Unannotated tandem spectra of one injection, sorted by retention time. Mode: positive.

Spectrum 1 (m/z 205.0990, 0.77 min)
<mz>146.059 159.087 188.069 189.074 205.095</mz>
<intensity>8 4 100 16 36</intensity>

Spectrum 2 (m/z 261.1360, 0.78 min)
<mz>132.098 168.788 197.125 198.112 214.135 221.064 223.985 235.007 235.058 237.013 237.076 242.153 243.031 243.134 244.127 256.135 261.137</mz>
<intensity>6 2 9 11 8 6 6 4 7 6 5 3 7 21 11 8 100</intensity>

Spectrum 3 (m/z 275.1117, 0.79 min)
<mz>112.070 182.850 217.107 217.135 223.034 249.074 275.111</mz>
<intensity>14 7 5 9 9 11 100</intensity>

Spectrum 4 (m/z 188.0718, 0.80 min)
<mz>86.099 90.952 143.116 144.085 145.934 146.030 146.055 160.961 169.003 170.045 173.130 185.077</mz>
<intensity>40 43 89 82 53 40 100 47 80 35 49 53</intensity>

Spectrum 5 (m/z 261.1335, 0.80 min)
<mz>94.056 99.038 111.075 118.088 132.102 133.106 197.117 199.089 203.138 237.949 242.153 243.131 244.134 261.135</mz>
<intensity>10 5 7 9 16 6 7 10 4 5 6 24 5 100</intensity>

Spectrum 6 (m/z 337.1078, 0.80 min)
<mz>188.081 205.163 237.048 277.109 279.113 293.107 314.138 319.140 325.107 331.395 333.859 335.192 337.104</mz>
<intensity>7 4 9 6 8 4 7 10 6 2 5 8 100</intensity>

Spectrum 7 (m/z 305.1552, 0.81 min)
<mz>137.060 143.105 167.098 175.049 175.076 179.081 181.126 185.122 187.148 193.045 219.129 220.999 229.114 234.061 262.990 303.068 303.178</mz>
<intensity>41 99 37 24 67 57 68 66 90 18 100 80 67 34 45 64 61</intensity>

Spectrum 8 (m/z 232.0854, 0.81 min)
<mz>86.096 95.089 120.090 132.099 151.145 160.971 167.919 173.086 191.103 204.007 217.132 232.087</mz>
<intensity>29 36 19 30 16 11 20 37 16 16 26 100</intensity>

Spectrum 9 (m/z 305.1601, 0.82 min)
<mz>99.043 123.120 154.068 177.988 185.140 194.093 208.972 219.125 226.896 229.136 245.070 259.101 269.132 270.141 286.245 286.971 286.997 305.162</mz>
<intensity>26 17 14 14 18 27 18 21 27 24 22 21 31 14 24 15 21 100</intensity>

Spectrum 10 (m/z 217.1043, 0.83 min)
<mz>125.083 175.978 183.079 207.059 217.108</mz>
<intensity>10 5 9 7 100</intensity>

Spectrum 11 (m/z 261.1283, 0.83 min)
<mz>101.051 132.098 181.084 234.063 243.134 243.168 244.112 245.172</mz>
<intensity>46 29 30 37 100 47 79 39</intensity>

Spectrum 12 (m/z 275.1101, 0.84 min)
<mz>228.971 257.243 258.148 258.986</mz>
<intensity>37 100 81 25</intensity>

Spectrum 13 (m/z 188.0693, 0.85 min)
<mz>109.047 118.946 119.094 132.093 141.050 143.093 146.033 146.062 153.093 155.095 163.963 172.102 181.928 188.073</mz>
<intensity>12 13 3 11 11 14 24 27 19 13 22 11 19 100</intensity>

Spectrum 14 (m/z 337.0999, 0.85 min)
<mz>117.094 122.065 165.089 166.083 229.053 247.144 253.079 255.088 262.161 299.113 311.154 313.152 313.193 335.174 335.201</mz>
<intensity>17 73 42 64 39 100 48 44 20 45 54 50 25 52 62</intensity>

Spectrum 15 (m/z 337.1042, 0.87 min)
<mz>100.113 165.137 205.087 265.059 268.995 277.217 289.176 292.129 294.921 306.970 311.197 316.056 335.117 335.170 335.225 337.108</mz>
<intensity>3 3 5 3 3 5 3 4 2 2 3 2 3 5 2 100</intensity>

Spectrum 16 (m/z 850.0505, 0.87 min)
<mz>227.915 245.944 248.928 289.939 299.931 326.960 328.944 503.972 523.891 563.911 655.999 675.930 676.024 676.986 807.920 808.018 808.100 809.013</mz>
<intensity>12 8 13 10 12 8 8 8 9 7 9 12 8 8 36 100 9 36</intensity>

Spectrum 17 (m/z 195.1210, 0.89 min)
<mz>88.048 89.036 111.074 137.012 167.017 184.010 195.125</mz>
<intensity>12 17 24 18 19 11 100</intensity>

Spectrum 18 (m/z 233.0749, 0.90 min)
<mz>90.054 99.085 132.096 187.124 187.151 210.979 214.096 215.136 231.092</mz>
<intensity>71 24 57 40 66 24 100 51 63</intensity>

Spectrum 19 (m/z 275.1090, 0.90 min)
<mz>143.118 165.020 165.093 187.041 189.112 197.128 234.082 239.133 256.178 257.216 258.250</mz>
<intensity>35 27 48 100 61 82 52 71 74 86 73</intensity>

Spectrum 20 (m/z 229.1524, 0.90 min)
<mz>83.081 86.093 111.942 116.063 116.085 149.050 163.942 164.028 183.159 186.970 204.950</mz>
<intensity>79 99 32 66 10 100 64 17 45 100 21</intensity>

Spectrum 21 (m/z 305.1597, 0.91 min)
<mz>86.083 102.055 132.100 146.074 147.082 153.059 157.064 175.078 187.021 187.147 189.155 190.874 219.134 239.065 269.082 270.109 292.048 305.159</mz>
<intensity>10 14 12 12 14 13 13 14 12 13 11 13 14 12 11 15 13 100</intensity>

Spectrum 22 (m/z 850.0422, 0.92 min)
<mz>172.003 236.938 249.894 257.915 319.925 482.958 521.979 541.976 543.922 543.973 568.960 589.066 675.994 676.990 808.012 808.940 808.999 850.049</mz>
<intensity>6 6 7 6 9 6 8 7 9 8 6 6 17 8 100 9 28 37</intensity>

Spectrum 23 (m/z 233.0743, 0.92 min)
<mz>110.136 112.075 160.974 187.142 190.130 209.959 231.064 233.073</mz>
<intensity>14 9 19 16 24 16 11 100</intensity>

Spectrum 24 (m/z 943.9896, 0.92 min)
<mz>243.077 253.046 321.224 342.030 398.980 399.966 402.162 419.002 528.088 565.937 573.248 614.692 662.964 676.298 731.014 769.860</mz>
<intensity>49 100 74 17 60 59 51 49 54 63 27 63 44 39 20 43</intensity>

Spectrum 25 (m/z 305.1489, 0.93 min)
<mz>107.074 147.070 148.070 157.063 173.094 175.071 177.982 185.117 199.101 215.135 242.117 244.193 247.168 263.076 282.977 289.241 303.093 303.199</mz>
<intensity>42 100 39 34 37 99 38 37 51 46 45 39 40 52 41 43 33 44</intensity>

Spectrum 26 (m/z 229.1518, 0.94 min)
<mz>84.046 116.069 117.075 118.082 132.095 149.062 160.984 169.215 174.982 182.993 183.103 189.020 191.096 195.075 211.112 212.089</mz>
<intensity>39 32 38 54 48 37 47 13 39 37 100 33 12 75 29 34</intensity>

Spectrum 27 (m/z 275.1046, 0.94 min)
<mz>105.034 113.015 122.084 128.131 135.088 182.164 183.062 184.939 193.138 217.103 229.120 229.997 233.107 248.982 249.071 257.127 275.103</mz>
<intensity>21 18 13 10 19 12 17 9 18 31 15 24 13 12 16 10 100</intensity>

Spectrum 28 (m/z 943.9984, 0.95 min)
<mz>210.076 478.760 520.836 555.182 560.126 634.909 650.999 669.126 677.987 711.913 843.925 912.237</mz>
<intensity>100 30 30 74 88 34 48 68 68 58 88 84</intensity>

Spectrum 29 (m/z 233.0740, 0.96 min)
<mz>125.099 127.106 141.100 162.000 174.085 205.045 231.074 233.073</mz>
<intensity>18 30 8 10 14 15 18 100</intensity>

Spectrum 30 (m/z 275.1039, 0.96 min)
<mz>146.059 151.108 183.093 186.018 228.959 241.152 257.132 257.154 258.268 275.101</mz>
<intensity>17 14 15 12 7 17 18 15 12 100</intensity>

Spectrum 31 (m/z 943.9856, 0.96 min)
<mz>227.087 410.886 420.830 473.060 496.925 515.043 573.874 595.900 623.955 635.846 638.114 651.343 667.935 745.069 817.904 833.077 902.151 914.070</mz>
<intensity>46 79 68 49 63 51 92 58 76 61 79 64 44 67 58 100 89 47</intensity>

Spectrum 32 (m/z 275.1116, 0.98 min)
<mz>121.099 217.056 229.958 239.148 241.138 245.114 257.252 264.153 273.093 275.110</mz>
<intensity>13 14 11 7 10 14 21 9 14 100</intensity>

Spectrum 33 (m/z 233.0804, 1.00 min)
<mz>159.100 169.018 173.074 175.084 185.161 189.103 210.956 214.127 216.091 231.062 231.093 231.164</mz>
<intensity>36 51 100 52 39 34 34 35 19 13 53 50</intensity>

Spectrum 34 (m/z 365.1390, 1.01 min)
<mz>123.084 185.072 215.017 275.154 281.130 287.137 297.107 305.168 307.131 325.271 330.220 341.176 342.166 343.131 348.961 363.076 363.124 363.163</mz>
<intensity>84 41 78 58 62 46 53 73 67 63 59 92 64 43 38 47 100 92</intensity>

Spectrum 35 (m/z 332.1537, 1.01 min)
<mz>133.088 149.056 149.129 150.054 170.117 204.969 220.218 225.020 227.135 239.255 249.110 249.149 265.033 285.180 295.186 309.116 313.161</mz>
<intensity>6 100 30 31 33 20 18 26 38 26 26 21 26 18 24 15 8</intensity>

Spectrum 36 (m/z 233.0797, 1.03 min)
<mz>94.067 111.112 155.099 159.114 207.048 215.090 217.071 217.123 217.182 231.080 231.181</mz>
<intensity>87 40 23 53 74 46 65 99 85 47 100</intensity>

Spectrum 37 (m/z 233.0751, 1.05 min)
<mz>118.001 121.101 174.063 175.998 189.060 200.040 214.135 216.089 217.147 228.946 231.145 233.078</mz>
<intensity>10 9 9 12 14 7 5 12 11 8 7 100</intensity>

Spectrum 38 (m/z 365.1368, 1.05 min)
<mz>188.055 207.151 225.102 235.123 260.036 277.112 280.084 297.873 301.130 304.067 307.197 338.176 347.337 349.196 363.074 363.165 363.184 365.142</mz>
<intensity>10 18 18 14 11 12 17 4 10 12 11 16 16 24 15 28 29 100</intensity>

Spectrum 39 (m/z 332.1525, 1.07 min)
<mz>142.943 149.023 149.065 174.093 195.136 213.154 214.039 218.126 241.077 254.917 260.810 281.186 287.944 289.086 295.183 295.232 303.132 307.017</mz>
<intensity>25 22 100 22 18 16 16 20 21 15 13 23 9 7 18 13 15 12</intensity>

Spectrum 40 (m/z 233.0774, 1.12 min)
<mz>154.988 164.069 167.073 210.967 215.204 216.085 233.080</mz>
<intensity>9 10 13 6 11 7 100</intensity>

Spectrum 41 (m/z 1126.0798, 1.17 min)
<mz>170.025 188.037 188.070 189.073 190.076 205.093 206.075 206.098 209.104 277.951 677.977 790.002 900.939 921.820 921.879 922.012 922.992 945.013</mz>
<intensity>7 8 49 11 6 100 6 9 6 5 7 6 6 8 6 23 12 7</intensity>

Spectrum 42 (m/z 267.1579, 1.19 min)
<mz>105.068 120.079 133.103 161.108 175.151 207.131 209.113 209.186 221.156 243.987 245.017 249.050 251.245 265.097</mz>
<intensity>57 64 34 74 40 50 53 100 49 16 39 55 55 34</intensity>

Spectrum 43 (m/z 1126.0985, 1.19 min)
<mz>188.071 192.043 205.097 206.102 582.497 789.987 922.013 923.015</mz>
<intensity>52 3 100 10 3 3 28 7</intensity>

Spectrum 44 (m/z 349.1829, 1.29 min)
<mz>136.074 176.998 188.064 249.049 251.134 253.074 254.073 287.178 327.162 332.031 349.186</mz>
<intensity>17 14 6 13 19 11 17 8 15 20 100</intensity>

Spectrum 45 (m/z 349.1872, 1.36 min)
<mz>188.068 205.102 212.088 213.041 223.109 237.068 249.738 251.161 251.250 285.167 303.182 325.206 326.167 327.174 330.184 349.185</mz>
<intensity>10 19 11 6 12 13 5 10 6 5 5 9 12 16 12 100</intensity>

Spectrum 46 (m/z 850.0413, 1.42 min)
<mz>146.062 212.927 236.975 249.894 257.079 320.982 321.931 357.968 359.967 451.970 543.979 655.983 675.994 807.876 808.016 808.895 808.996 809.041</mz>
<intensity>8 7 8 6 6 6 6 12 11 9 10 6 22 7 100 8 19 14</intensity>

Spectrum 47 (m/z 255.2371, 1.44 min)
<mz>97.067 101.065 109.105 125.140 135.118 163.072 163.130 164.044 168.982 195.175 219.196 233.201 236.090 237.232 238.229 239.097 239.134 239.160</mz>
<intensity>21 7 22 35 35 34 14 24 13 24 40 17 31 70 21 12 33 100</intensity>

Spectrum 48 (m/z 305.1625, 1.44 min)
<mz>89.057 156.076 187.104 199.108 215.017 246.003 256.203 303.192 305.160</mz>
<intensity>17 15 13 18 12 9 12 11 100</intensity>

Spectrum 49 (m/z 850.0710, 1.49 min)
<mz>175.994 311.958 319.928 328.951 329.983 341.010 389.944 523.964 544.961 563.974 583.960 675.967 676.002 695.992 697.023 808.014 809.021 850.062</mz>
<intensity>4 5 10 6 4 4 5 4 6 5 4 12 10 5 4 100 21 49</intensity>

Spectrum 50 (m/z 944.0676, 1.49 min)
<mz>265.086 321.242 466.934 531.140 554.063 815.997 816.936 847.289 847.735</mz>
<intensity>51 71 75 80 100 51 51 38 77</intensity>

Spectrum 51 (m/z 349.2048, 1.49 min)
<mz>120.061 130.981 176.095 179.046 186.081 194.224 217.076 310.014 325.211 326.136 327.169 328.177 333.282 347.295</mz>
<intensity>77 97 49 81 64 17 46 43 39 45 70 100 43 61</intensity>

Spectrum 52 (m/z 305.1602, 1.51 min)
<mz>97.000 113.055 145.101 166.085 171.009 173.088 174.091 217.083 219.219 231.169 233.153 261.144 265.017 269.068 285.214 305.163</mz>
<intensity>13 12 7 14 13 16 13 9 19 14 8 12 12 10 13 100</intensity>

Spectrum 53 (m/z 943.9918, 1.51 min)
<mz>214.045 251.095 325.281 331.978 341.939 357.889 423.111 523.182 570.948 609.496 675.010 857.998 901.418 902.034</mz>
<intensity>75 66 46 31 71 62 60 68 58 100 60 62 62 37</intensity>

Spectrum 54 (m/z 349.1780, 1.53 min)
<mz>132.091 141.097 149.122 185.081 215.083 312.096 312.203 322.155 327.160 347.242</mz>
<intensity>100 78 93 45 85 91 67 73 69 53</intensity>

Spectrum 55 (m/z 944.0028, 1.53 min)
<mz>226.126 244.949 274.065 281.118 293.163 309.041 352.948 416.999 444.972 446.650 559.110 685.013 712.311 719.388 789.921 790.911 835.050 893.398</mz>
<intensity>72 56 42 59 27 54 100 70 58 92 59 72 55 73 49 31 35 86</intensity>

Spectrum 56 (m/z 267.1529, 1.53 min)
<mz>91.057 109.103 133.081 166.099 182.005 205.059 209.189 231.063 231.107 245.067 249.044 249.072 249.148 249.171 251.104 264.781</mz>
<intensity>78 58 49 43 42 47 86 100 48 60 86 67 55 52 60 28</intensity>

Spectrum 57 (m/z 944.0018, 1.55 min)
<mz>345.027 357.879 414.947 461.036 463.081 501.103 511.908 540.890 568.993 580.714 636.754 645.004 689.300 692.114 710.046 735.862 790.021 791.847</mz>
<intensity>72 65 38 75 43 82 76 100 51 71 49 59 37 47 43 47 54 46</intensity>

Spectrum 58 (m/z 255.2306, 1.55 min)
<mz>99.033 117.095 123.114 129.101 131.094 133.082 140.118 163.155 196.211 208.120 210.006 215.178 219.215 237.183 237.217 239.086 239.149 240.172</mz>
<intensity>29 18 24 13 20 22 16 16 25 21 16 15 24 16 54 15 100 21</intensity>

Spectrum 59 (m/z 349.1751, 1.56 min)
<mz>163.148 172.008 185.084 203.098 208.103 259.019 281.010 291.092 303.160 306.052 306.226 313.147 326.168 341.253 347.141 347.232 347.264</mz>
<intensity>24 91 43 49 45 48 49 66 30 83 16 26 15 78 100 40 77</intensity>

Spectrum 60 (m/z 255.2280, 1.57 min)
<mz>85.102 97.034 109.103 113.095 115.052 149.146 177.130 185.169 195.072 199.161 219.235 237.199 237.227 238.224 239.116 239.159 253.117 255.231</mz>
<intensity>31 27 65 33 35 37 32 30 31 36 50 41 100 40 88 80 30 41</intensity>

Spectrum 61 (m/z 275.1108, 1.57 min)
<mz>183.120 187.058 193.973 211.063 211.130 228.180 257.073 257.123 257.159 257.211 258.165 259.109 260.089 271.973</mz>
<intensity>40 38 56 56 20 58 95 55 55 100 72 40 42 17</intensity>

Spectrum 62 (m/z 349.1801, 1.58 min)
<mz>140.065 181.083 215.147 217.106 219.168 231.080 261.007 263.078 273.103 275.111 285.935 325.161 331.215 347.255</mz>
<intensity>48 63 62 100 15 60 54 70 56 48 82 73 82 89</intensity>

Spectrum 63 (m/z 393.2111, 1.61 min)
<mz>166.093 167.029 175.080 179.053 182.054 191.045 233.069 233.105 243.138 260.134 302.080 319.205 330.196 347.199 349.165 355.190 374.163 391.248</mz>
<intensity>39 38 100 66 66 71 54 62 94 44 59 61 72 55 50 61 56 54</intensity>

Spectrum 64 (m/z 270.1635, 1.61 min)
<mz>96.993 133.086 152.097 153.136 172.032 186.166 194.121 207.119 207.164 229.228 233.237 235.130 237.128 251.153 253.129 253.213 254.097 255.236</mz>
<intensity>15 45 15 15 13 13 20 15 12 20 17 13 16 16 100 16 17 14</intensity>

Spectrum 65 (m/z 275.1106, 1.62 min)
<mz>130.028 145.054 147.095 175.080 195.207 231.080 235.054 253.009 257.125 257.170 258.187 259.147 273.111 273.168</mz>
<intensity>100 71 65 78 37 69 57 54 46 49 69 45 47 57</intensity>

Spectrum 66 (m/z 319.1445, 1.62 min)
<mz>85.060 116.085 161.105 163.166 183.029 214.158 220.039 241.160 254.245 261.150 276.157 278.220 283.265 289.192 301.143 303.144 303.796 317.236</mz>
<intensity>73 100 68 84 75 72 55 41 57 82 36 14 39 62 66 76 29 52</intensity>

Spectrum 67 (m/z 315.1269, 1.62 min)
<mz>106.048 149.059 165.109 175.106 177.111 235.110 243.063 252.197 263.151 268.185 277.097 297.138 299.219 299.259 311.182 313.130 313.199</mz>
<intensity>20 100 10 17 8 14 10 16 10 14 17 14 15 13 14 12 12</intensity>

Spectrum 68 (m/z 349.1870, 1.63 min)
<mz>137.062 180.059 185.082 209.190 225.016 240.066 333.205 347.138</mz>
<intensity>59 86 49 100 35 28 40 40</intensity>

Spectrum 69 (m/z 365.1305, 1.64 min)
<mz>163.018 164.908 183.112 207.045 220.053 225.127 232.113 233.056 233.113 241.222 259.198 281.109 291.131 299.133 312.065 339.214 363.166 363.223</mz>
<intensity>48 32 30 27 31 43 27 23 28 41 31 49 20 22 28 28 100 23</intensity>

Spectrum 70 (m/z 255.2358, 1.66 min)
<mz>97.066 111.116 133.080 133.100 139.136 140.109 151.066 151.099 171.131 177.114 203.166 215.213 219.221 221.133 236.123 237.219 238.219 239.155</mz>
<intensity>9 10 14 12 9 11 14 10 19 11 10 9 19 11 15 32 10 100</intensity>

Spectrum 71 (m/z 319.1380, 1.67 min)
<mz>88.045 164.926 188.070 201.085 205.070 251.874 259.105 261.097 261.123 262.053 277.217 283.151 297.010 303.145 303.203 317.206</mz>
<intensity>73 64 100 56 63 70 61 49 60 68 81 53 27 55 57 27</intensity>

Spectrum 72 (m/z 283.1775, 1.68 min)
<mz>97.101 103.066 107.083 133.074 133.087 177.102 178.050 185.157 221.097 223.203 225.228 237.216 238.221 243.226 261.231 267.093 272.914</mz>
<intensity>58 63 51 58 58 100 58 50 19 25 48 49 66 50 46 49 50</intensity>

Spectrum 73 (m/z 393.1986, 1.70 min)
<mz>149.016 213.120 223.080 235.996 237.132 266.121 267.078 306.118 327.168 329.193 347.140 347.208 378.334</mz>
<intensity>62 100 38 65 69 57 62 52 43 44 42 56 86</intensity>

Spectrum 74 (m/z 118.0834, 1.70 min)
<mz>100.048</mz>
<intensity>100</intensity>

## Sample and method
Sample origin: Homo sapiens
Acquired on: maXis
Preparation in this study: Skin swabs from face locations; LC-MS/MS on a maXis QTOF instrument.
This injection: material: facial skin swab; treatment: Colgate facial cleanser; time: day 1, 8 hours after first use
Study: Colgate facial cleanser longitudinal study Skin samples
